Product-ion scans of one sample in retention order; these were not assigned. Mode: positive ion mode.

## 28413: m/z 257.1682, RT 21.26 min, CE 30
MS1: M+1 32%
(66.0716, 9%)
(100.1034, 9%)
(175.0893, 9%)
(175.2226, 9%)
(257.1678, 100%)

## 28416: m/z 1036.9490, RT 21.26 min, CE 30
(132.3266, 77%)
(212.0313, 85%)
(521.8134, 100%)
(862.3010, 92%)

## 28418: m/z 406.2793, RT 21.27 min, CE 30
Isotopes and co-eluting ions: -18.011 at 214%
(68.0369, 34%)
(69.9558, 27%)
(72.9240, 29%)
(88.1121, 100%)
(263.1643, 35%)

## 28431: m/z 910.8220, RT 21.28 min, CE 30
(109.1024, 35%)
(159.1949, 33%)
(339.2881, 43%)
(591.5762, 100%)
(625.5181, 76%)

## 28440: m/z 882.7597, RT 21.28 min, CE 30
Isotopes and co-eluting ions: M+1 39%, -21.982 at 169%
(109.1010, 19%)
(340.9933, 16%)
(537.9268, 16%)
(581.5452, 17%)
(591.5570, 17%)
(593.5438, 29%)
(643.1235, 15%)
(882.7572, 100%)

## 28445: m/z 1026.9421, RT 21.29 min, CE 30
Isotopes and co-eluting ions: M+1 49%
(136.4576, 100%)
(271.9457, 81%)
(274.3504, 76%)
(277.3603, 98%)

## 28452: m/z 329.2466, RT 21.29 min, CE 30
(85.8760, 17%)
(88.1114, 37%)
(102.1276, 100%)
(197.1256, 18%)
(224.7488, 17%)

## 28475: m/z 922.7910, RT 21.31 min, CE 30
(98.1279, 5%)
(102.1278, 12%)
(637.5166, 7%)
(640.5338, 6%)
(922.7880, 100%)

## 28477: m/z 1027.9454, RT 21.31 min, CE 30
(164.3302, 100%)
(196.7650, 97%)

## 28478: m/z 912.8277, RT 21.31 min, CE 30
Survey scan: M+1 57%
(119.8778, 92%)
(222.7521, 96%)
(363.7435, 100%)

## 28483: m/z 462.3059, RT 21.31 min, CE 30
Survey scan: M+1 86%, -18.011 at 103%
(88.1122, 100%)
(102.1275, 29%)
(114.1502, 28%)
(260.2622, 29%)

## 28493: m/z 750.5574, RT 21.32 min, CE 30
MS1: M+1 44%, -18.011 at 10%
(88.1119, 100%)
(134.7408, 2%)

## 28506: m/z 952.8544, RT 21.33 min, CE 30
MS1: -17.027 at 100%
(102.1282, 90%)
(131.8445, 77%)
(188.0863, 76%)
(210.0200, 76%)
(234.2483, 76%)
(280.8026, 83%)
(431.0757, 76%)
(600.7620, 80%)
(693.2437, 80%)
(720.2761, 76%)
(749.6904, 100%)
(758.8513, 94%)
(764.7060, 76%)
(842.4995, 93%)

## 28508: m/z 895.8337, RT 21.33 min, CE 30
(95.0850, 56%)
(97.1011, 50%)
(128.9929, 51%)
(265.2181, 46%)
(275.7475, 47%)
(309.2392, 51%)
(577.5190, 85%)
(599.5042, 70%)
(605.5478, 79%)
(609.5515, 56%)
(627.5290, 100%)

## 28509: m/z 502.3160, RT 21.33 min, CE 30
(73.0145, 11%)
(88.1120, 100%)
(102.1278, 27%)
(130.8732, 10%)

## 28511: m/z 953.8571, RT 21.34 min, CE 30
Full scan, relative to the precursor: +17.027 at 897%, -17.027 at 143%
(101.0275, 54%)
(111.0440, 76%)
(633.5816, 100%)
(635.5994, 75%)

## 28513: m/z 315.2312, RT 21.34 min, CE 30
(58.9406, 19%)
(88.1120, 100%)
(88.1180, 18%)
(208.9595, 19%)

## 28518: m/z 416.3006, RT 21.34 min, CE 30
(88.1121, 100%)
(102.1275, 77%)
(267.0318, 59%)
(289.2450, 62%)
(306.8895, 62%)

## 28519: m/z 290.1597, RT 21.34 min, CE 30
(51.5970, 29%)
(54.3846, 34%)
(75.2806, 28%)
(143.4894, 28%)
(147.3796, 33%)
(187.9778, 100%)
(205.9869, 67%)

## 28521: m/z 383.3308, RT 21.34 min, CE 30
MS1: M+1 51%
(79.0279, 13%)
(197.0177, 13%)
(236.0043, 15%)
(249.0016, 13%)
(349.1644, 17%)
(383.3318, 100%)

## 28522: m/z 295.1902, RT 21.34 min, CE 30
(50.6939, 86%)
(56.2742, 84%)
(68.1633, 93%)
(89.7020, 89%)
(101.2177, 85%)
(113.3160, 80%)
(144.2245, 84%)
(202.5392, 100%)

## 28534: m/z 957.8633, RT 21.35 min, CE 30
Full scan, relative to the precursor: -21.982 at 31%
(109.1011, 90%)
(123.1170, 41%)
(135.1164, 38%)
(600.5062, 43%)
(627.5314, 44%)
(628.5400, 64%)
(632.5731, 44%)
(634.5858, 43%)
(643.5767, 56%)
(644.5699, 77%)
(657.5769, 50%)
(658.5855, 51%)
(659.6005, 51%)
(660.6047, 100%)

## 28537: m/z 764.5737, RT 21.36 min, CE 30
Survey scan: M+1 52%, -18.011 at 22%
(102.1275, 100%)
(102.4682, 2%)

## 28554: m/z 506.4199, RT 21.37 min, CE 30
(83.9932, 21%)
(88.1121, 100%)
(102.1279, 29%)
(440.1748, 22%)

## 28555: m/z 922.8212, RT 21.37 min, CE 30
(604.5364, 100%)
(626.5226, 72%)
(654.5450, 57%)

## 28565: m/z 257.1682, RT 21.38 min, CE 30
(69.8052, 8%)
(109.8088, 8%)
(131.6615, 8%)
(147.9336, 8%)
(183.4380, 8%)
(257.1682, 100%)

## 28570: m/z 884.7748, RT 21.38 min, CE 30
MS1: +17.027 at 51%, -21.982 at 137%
(102.3406, 12%)
(884.7757, 100%)

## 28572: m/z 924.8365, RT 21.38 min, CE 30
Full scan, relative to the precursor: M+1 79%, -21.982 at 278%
(109.2433, 56%)
(276.6042, 64%)
(387.5279, 67%)
(605.5895, 100%)
(813.3039, 65%)

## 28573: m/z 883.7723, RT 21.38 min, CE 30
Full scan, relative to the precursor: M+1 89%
(93.2947, 8%)
(97.3385, 8%)
(109.8399, 9%)
(217.3452, 8%)
(845.8556, 9%)
(883.7694, 100%)

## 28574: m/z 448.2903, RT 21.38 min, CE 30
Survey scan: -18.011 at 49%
(56.1022, 21%)
(76.3491, 25%)
(78.3472, 20%)
(79.0515, 21%)
(88.1119, 100%)
(102.1277, 33%)

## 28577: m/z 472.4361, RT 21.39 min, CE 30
(88.1119, 100%)
(102.1279, 91%)
(113.1384, 25%)
(123.0189, 30%)

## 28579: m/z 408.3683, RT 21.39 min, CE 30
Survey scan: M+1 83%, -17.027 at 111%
(88.1116, 68%)
(102.1286, 69%)
(195.1243, 100%)
(339.1801, 67%)

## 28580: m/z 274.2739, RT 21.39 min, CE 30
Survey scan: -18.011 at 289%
(81.1115, 13%)
(85.8848, 13%)
(274.2735, 100%)

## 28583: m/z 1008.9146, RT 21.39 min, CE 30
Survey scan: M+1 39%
(110.1958, 95%)
(201.5763, 94%)
(219.4456, 92%)
(825.9710, 100%)

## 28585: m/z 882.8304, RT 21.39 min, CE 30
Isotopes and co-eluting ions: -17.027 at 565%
(97.1011, 67%)
(199.9813, 61%)
(566.5300, 75%)
(580.5295, 100%)
(636.8046, 75%)

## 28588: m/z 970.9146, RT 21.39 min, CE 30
(513.2524, 67%)
(649.5961, 92%)
(657.5817, 100%)
(675.4587, 64%)

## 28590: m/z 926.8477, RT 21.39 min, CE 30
(111.1170, 100%)
(191.0420, 71%)
(226.7557, 78%)
(260.9057, 78%)
(346.3630, 90%)
(501.7328, 83%)

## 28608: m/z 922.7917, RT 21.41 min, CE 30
(102.1272, 12%)
(604.5416, 12%)
(608.5585, 12%)
(620.5682, 13%)
(626.5248, 19%)
(637.4189, 14%)
(922.7889, 100%)

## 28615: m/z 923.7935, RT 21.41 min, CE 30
(134.9369, 9%)
(264.9670, 11%)
(303.3150, 11%)
(352.3271, 10%)
(363.3321, 12%)
(641.5582, 9%)
(923.8059, 100%)

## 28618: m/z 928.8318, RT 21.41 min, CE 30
(156.6366, 52%)
(216.8662, 58%)
(615.5343, 100%)
(676.7714, 59%)

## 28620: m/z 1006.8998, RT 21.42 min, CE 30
(245.7460, 93%)
(350.7805, 100%)
(397.3841, 88%)
(411.9943, 88%)
(877.6875, 95%)

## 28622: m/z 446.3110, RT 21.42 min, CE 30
(55.0720, 30%)
(61.0473, 34%)
(68.0561, 30%)
(75.0192, 31%)
(88.1121, 100%)
(102.1278, 56%)
(124.1035, 33%)
(304.7656, 30%)
(342.8673, 31%)

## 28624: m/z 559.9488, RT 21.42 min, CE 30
(88.1119, 95%)
(102.1273, 64%)
(365.1192, 50%)
(525.8965, 72%)
(543.9083, 100%)

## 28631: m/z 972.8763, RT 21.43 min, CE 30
(102.1278, 100%)
(103.0515, 31%)
(228.9385, 29%)
(485.5791, 32%)
(885.1212, 36%)

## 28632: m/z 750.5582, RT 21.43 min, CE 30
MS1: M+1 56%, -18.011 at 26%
(82.0010, 3%)
(88.1119, 100%)
(154.8810, 3%)
(201.0862, 3%)
(313.0215, 2%)

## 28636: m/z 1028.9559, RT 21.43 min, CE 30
(139.1481, 61%)
(355.4021, 58%)
(369.3492, 88%)
(370.3549, 100%)
(729.8312, 56%)
(842.6265, 62%)
(1004.6641, 64%)

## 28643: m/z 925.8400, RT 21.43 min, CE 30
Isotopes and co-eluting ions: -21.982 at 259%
(118.5331, 91%)
(179.6390, 80%)
(202.2161, 100%)
(613.7629, 92%)

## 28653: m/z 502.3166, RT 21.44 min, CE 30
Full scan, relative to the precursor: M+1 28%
(88.1119, 100%)
(102.1276, 24%)
(200.1009, 9%)
(405.1443, 9%)

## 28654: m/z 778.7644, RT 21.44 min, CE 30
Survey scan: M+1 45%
(116.1435, 88%)
(283.2640, 38%)
(403.0555, 19%)
(522.5176, 30%)
(732.4620, 22%)
(778.7603, 100%)

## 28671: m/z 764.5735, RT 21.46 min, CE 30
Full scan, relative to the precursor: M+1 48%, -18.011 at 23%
(102.1276, 100%)
(114.0977, 2%)
(244.7847, 3%)
(327.9189, 2%)
(495.6646, 2%)
(739.7275, 2%)

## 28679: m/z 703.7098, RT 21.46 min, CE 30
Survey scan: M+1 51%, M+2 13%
(89.0598, 100%)
(131.9704, 30%)
(133.0869, 79%)
(457.1842, 27%)
(474.8157, 29%)
(483.3962, 27%)
(518.6650, 26%)
(651.3624, 31%)

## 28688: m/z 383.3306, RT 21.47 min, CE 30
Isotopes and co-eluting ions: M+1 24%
(100.9069, 15%)
(102.1280, 24%)
(200.1512, 16%)
(370.9941, 16%)
(383.3301, 100%)

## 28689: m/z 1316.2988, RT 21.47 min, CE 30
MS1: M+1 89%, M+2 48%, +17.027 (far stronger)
(147.1172, 20%)
(161.1329, 25%)
(175.1481, 12%)
(189.1643, 10%)
(243.2114, 12%)
(369.3523, 100%)
(370.3571, 9%)
(540.7258, 9%)
(748.3066, 10%)

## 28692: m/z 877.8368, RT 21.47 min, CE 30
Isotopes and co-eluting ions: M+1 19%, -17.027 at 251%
(97.1013, 45%)
(109.1009, 47%)
(125.1322, 40%)
(339.1660, 46%)
(577.5231, 50%)
(591.5315, 100%)
(592.5419, 64%)
(605.5536, 51%)

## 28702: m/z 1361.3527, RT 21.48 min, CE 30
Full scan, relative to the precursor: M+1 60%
(168.2272, 80%)
(395.7929, 80%)
(514.3558, 100%)
(1075.1749, 90%)

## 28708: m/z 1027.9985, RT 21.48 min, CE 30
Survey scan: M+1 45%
(109.1017, 34%)
(135.1171, 52%)
(147.1170, 45%)
(182.9585, 28%)
(204.8182, 23%)
(369.3521, 100%)
(370.3591, 53%)
(482.2620, 27%)
(762.5837, 29%)
(786.7827, 24%)
(926.2729, 26%)

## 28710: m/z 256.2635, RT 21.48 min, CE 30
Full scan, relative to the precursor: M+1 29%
(61.8259, 5%)
(73.2063, 7%)
(140.4279, 5%)
(157.5010, 6%)
(162.4670, 6%)
(194.0097, 13%)
(256.2629, 100%)

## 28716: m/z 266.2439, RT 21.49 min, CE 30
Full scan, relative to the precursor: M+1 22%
(74.8700, 4%)
(99.9094, 4%)
(100.1410, 4%)
(102.1275, 100%)
(234.9787, 4%)

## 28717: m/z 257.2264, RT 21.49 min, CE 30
(88.1120, 100%)
(104.0072, 85%)
(149.1046, 81%)
(229.7386, 90%)
(257.2230, 90%)

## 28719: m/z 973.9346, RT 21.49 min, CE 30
(102.1276, 100%)
(103.1311, 17%)
(192.9381, 17%)
(910.9390, 15%)
(929.0949, 16%)

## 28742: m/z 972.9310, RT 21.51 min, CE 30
(102.1275, 100%)
(135.6718, 10%)
(225.3279, 10%)
(377.9415, 10%)

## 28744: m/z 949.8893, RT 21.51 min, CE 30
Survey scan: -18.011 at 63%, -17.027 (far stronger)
(109.1012, 23%)
(631.5660, 57%)
(653.5512, 100%)
(921.7587, 20%)

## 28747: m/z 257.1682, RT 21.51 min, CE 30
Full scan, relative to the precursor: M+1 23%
(161.8775, 10%)
(175.0914, 11%)
(257.1675, 100%)

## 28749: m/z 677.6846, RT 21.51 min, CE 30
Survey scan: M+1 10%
(88.1123, 98%)
(160.1195, 78%)
(193.0476, 87%)
(581.0376, 100%)

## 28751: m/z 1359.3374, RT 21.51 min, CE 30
(332.3733, 100%)
(448.5790, 85%)
(766.0199, 88%)

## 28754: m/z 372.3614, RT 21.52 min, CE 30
(52.0295, 52%)
(88.1118, 100%)
(102.1279, 86%)
(125.8837, 49%)
(175.1656, 49%)
(228.1482, 52%)
(234.7537, 49%)

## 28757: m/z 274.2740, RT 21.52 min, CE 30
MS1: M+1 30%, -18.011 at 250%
(61.4696, 12%)
(63.6742, 12%)
(99.1155, 11%)
(152.8291, 12%)
(179.4714, 13%)
(274.2736, 100%)

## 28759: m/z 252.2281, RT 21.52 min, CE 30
(65.7169, 5%)
(88.1118, 8%)
(102.1275, 100%)
(140.0866, 4%)

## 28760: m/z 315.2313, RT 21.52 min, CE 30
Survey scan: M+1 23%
(65.9709, 21%)
(83.1169, 25%)
(88.1121, 100%)
(128.0590, 34%)

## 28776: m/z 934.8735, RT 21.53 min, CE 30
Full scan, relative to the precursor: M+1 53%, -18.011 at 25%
(252.1692, 71%)
(622.5764, 75%)
(635.5940, 90%)
(637.5912, 100%)
(849.8653, 73%)
(852.3671, 68%)

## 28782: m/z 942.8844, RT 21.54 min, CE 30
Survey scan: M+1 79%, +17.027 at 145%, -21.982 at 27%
(119.9917, 82%)
(122.9730, 79%)
(244.0310, 96%)
(770.7386, 100%)

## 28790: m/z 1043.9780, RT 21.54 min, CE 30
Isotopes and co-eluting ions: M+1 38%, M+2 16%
(398.9356, 96%)
(556.9281, 100%)
(851.8639, 86%)

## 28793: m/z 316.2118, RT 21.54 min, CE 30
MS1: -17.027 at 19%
(76.8784, 33%)
(88.1121, 100%)
(252.8954, 35%)
(261.9665, 35%)
(316.2145, 56%)

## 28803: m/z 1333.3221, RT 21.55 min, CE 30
(266.9155, 98%)
(309.0475, 100%)
(443.4412, 100%)

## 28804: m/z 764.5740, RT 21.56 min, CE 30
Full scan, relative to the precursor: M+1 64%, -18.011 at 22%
(102.1275, 100%)
(284.4313, 2%)

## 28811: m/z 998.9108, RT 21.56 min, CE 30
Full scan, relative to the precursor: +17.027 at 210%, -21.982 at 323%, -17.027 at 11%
(116.3580, 89%)
(121.9403, 80%)
(147.9460, 80%)
(189.2517, 100%)
(832.3550, 97%)

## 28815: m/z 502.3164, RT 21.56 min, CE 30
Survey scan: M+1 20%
(53.8740, 13%)
(55.8458, 12%)
(74.2252, 15%)
(88.1120, 100%)
(281.3092, 12%)

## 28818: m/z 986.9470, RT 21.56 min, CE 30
(146.7904, 87%)
(758.0783, 100%)

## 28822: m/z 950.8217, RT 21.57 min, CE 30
(190.9969, 24%)
(606.9774, 18%)
(769.8929, 20%)
(834.0663, 24%)
(950.8185, 100%)

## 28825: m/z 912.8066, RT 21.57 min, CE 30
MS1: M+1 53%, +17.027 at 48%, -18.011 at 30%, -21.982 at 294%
(540.3459, 19%)
(565.9382, 23%)
(656.6451, 22%)
(912.8115, 100%)

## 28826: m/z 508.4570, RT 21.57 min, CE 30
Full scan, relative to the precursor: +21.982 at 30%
(87.9327, 20%)
(88.1120, 100%)
(304.0439, 24%)
(353.9576, 22%)
(424.4986, 24%)
(474.1263, 24%)

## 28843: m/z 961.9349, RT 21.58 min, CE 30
(102.1274, 100%)
(304.8774, 16%)
(647.5873, 27%)
(648.6017, 20%)
(662.6163, 24%)
(885.8326, 16%)

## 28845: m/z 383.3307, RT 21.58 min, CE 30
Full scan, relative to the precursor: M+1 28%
(69.9954, 12%)
(88.1121, 18%)
(163.8889, 12%)
(383.3295, 100%)

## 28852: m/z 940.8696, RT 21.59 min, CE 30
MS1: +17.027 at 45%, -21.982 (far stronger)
(121.9574, 100%)
(137.4090, 85%)
(380.3363, 87%)

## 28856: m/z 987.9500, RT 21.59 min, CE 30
(138.9927, 99%)
(360.1883, 100%)
(507.8745, 91%)
(565.7933, 96%)

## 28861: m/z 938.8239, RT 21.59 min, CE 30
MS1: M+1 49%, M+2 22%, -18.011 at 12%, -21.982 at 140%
(104.3143, 6%)
(119.3698, 5%)
(188.5119, 6%)
(205.4510, 5%)
(358.7814, 5%)
(938.8220, 100%)

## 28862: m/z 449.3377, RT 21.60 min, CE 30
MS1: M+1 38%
(51.3047, 30%)
(59.0604, 100%)
(61.5333, 30%)
(66.4912, 27%)
(68.2202, 32%)
(106.6196, 33%)
(288.6045, 31%)

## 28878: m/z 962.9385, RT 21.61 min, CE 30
(102.1276, 42%)
(105.0171, 24%)
(106.9647, 24%)
(173.1362, 21%)
(514.6180, 21%)
(561.0284, 26%)
(604.5400, 70%)
(662.6188, 94%)
(663.6193, 100%)
(842.5658, 23%)

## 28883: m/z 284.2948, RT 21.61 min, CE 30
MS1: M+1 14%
(63.2844, 11%)
(85.2266, 9%)
(93.6071, 10%)
(116.1436, 11%)
(284.2943, 100%)

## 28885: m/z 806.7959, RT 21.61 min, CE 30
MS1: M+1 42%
(283.2648, 33%)
(295.9632, 12%)
(296.8991, 9%)
(311.2947, 35%)
(522.5272, 23%)
(550.5530, 19%)
(609.4022, 10%)
(722.9196, 9%)
(804.1510, 10%)
(806.7978, 100%)

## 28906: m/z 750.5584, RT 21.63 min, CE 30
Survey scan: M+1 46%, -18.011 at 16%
(82.1851, 2%)
(88.1119, 100%)
(308.6457, 2%)

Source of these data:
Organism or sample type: Caenorhabditis elegans
Acquired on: Thermo Orbitrap ID-X Tribrid
Run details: genotype: osm-8(dr170) mutant; time: day 1 adult; material: whole worms (day 1 adults); method: positive mode lipidomics, C18; medium: NGM plates with OP50, 51 mM NaCl; chromatography: Reversed phase; Thermo Accucore Vanquish C18+ UHPLC (100 x 2.1mm, 1.5um)
Project: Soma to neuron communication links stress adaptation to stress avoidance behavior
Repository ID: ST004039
